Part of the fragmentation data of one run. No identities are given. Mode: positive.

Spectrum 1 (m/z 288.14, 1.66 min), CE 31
{153.07, 1}
{270.20, 100}

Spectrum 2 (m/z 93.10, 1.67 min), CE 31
{57.09, 13}
{75.05, 100}

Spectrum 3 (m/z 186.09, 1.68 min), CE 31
{110.09, 52}
{123.13, 27}
{139.10, 22}
{143.06, 12}
{151.07, 15}
{157.13, 24}
{167.05, 95}
{168.22, 54}
{169.05, 100}
{170.02, 61}

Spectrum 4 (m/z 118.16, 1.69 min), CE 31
{72.09, 100}
{100.09, 3}

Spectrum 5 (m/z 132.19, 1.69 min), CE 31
{86.17, 100}
{113.06, 1}
{114.12, 2}

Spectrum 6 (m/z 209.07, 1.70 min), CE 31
{163.19, 1}
{192.19, 100}

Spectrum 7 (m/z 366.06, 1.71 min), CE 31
{236.09, 100}
{347.22, 2}
{348.19, 10}

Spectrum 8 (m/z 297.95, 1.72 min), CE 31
{152.20, 100}

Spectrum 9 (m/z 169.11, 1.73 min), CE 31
{107.17, 7}
{109.24, 6}
{123.13, 19}
{124.11, 3}
{136.98, 21}
{140.47, 8}
{141.20, 39}
{150.33, 16}
{151.10, 100}
{152.12, 7}

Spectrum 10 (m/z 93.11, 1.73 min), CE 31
{57.14, 11}
{75.05, 100}

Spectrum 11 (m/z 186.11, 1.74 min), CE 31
{110.06, 44}
{123.18, 22}
{139.10, 16}
{151.16, 11}
{157.07, 25}
{158.13, 13}
{167.06, 100}
{168.23, 44}
{169.07, 97}
{170.07, 48}

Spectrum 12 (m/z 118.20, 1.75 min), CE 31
{72.11, 100}
{100.07, 3}

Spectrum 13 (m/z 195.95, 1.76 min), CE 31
{70.11, 4}
{89.07, 14}
{133.07, 13}
{149.09, 26}
{151.05, 7}
{154.14, 17}
{163.93, 100}
{177.09, 10}
{178.04, 33}
{179.05, 6}

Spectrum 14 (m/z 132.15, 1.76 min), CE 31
{86.27, 100}
{113.08, 2}
{114.05, 2}
{115.18, 1}

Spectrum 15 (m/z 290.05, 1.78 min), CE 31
{120.11, 1}
{171.16, 3}
{272.10, 100}

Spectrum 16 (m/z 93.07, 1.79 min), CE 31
{57.13, 12}
{75.06, 100}

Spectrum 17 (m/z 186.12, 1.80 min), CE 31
{110.17, 11}
{123.13, 4}
{134.07, 100}
{135.11, 7}
{139.16, 4}
{157.15, 5}
{167.07, 21}
{168.21, 15}
{169.08, 17}
{170.01, 12}

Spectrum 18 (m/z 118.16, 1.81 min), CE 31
{72.11, 100}
{100.07, 2}

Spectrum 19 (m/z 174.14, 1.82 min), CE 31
{126.10, 2}
{127.21, 28}
{128.17, 100}
{129.21, 4}
{156.02, 2}
{157.07, 3}

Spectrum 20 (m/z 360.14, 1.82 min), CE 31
{124.07, 3}
{180.16, 4}
{198.09, 100}

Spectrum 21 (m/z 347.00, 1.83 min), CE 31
{128.26, 4}
{174.26, 100}

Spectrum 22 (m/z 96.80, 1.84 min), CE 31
{55.34, 19}
{68.16, 16}
{69.09, 100}
{79.23, 25}

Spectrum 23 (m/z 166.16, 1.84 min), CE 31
{120.09, 100}
{121.16, 2}
{149.00, 4}

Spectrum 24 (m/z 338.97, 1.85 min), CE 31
{120.19, 8}
{128.19, 4}
{166.08, 87}
{167.17, 2}
{173.26, 3}
{174.14, 100}

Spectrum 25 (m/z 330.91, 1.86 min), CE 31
{120.17, 6}
{166.06, 100}

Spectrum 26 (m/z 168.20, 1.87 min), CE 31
{120.22, 14}
{121.15, 100}
{122.10, 3}
{150.05, 3}

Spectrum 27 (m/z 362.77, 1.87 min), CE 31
{166.08, 3}
{198.19, 2}
{199.12, 2}
{200.18, 2}
{287.05, 2}
{315.99, 4}
{339.32, 2}
{344.16, 100}
{345.29, 8}
{353.15, 5}

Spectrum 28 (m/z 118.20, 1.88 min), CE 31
{72.13, 100}
{100.16, 2}

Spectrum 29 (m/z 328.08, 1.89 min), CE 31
{310.14, 100}

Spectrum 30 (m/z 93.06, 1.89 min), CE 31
{57.09, 12}
{75.05, 100}
{77.20, 2}

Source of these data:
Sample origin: Rattus norvegicus
MS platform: Thermo Q Exactive Orbitrap
Study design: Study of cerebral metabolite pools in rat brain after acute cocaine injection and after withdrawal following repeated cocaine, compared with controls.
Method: positive mode, reversed phase C18-PFP
Material: brain tissue
Run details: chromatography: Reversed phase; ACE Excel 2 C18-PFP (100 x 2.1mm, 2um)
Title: Cocaine administration and withdrawal
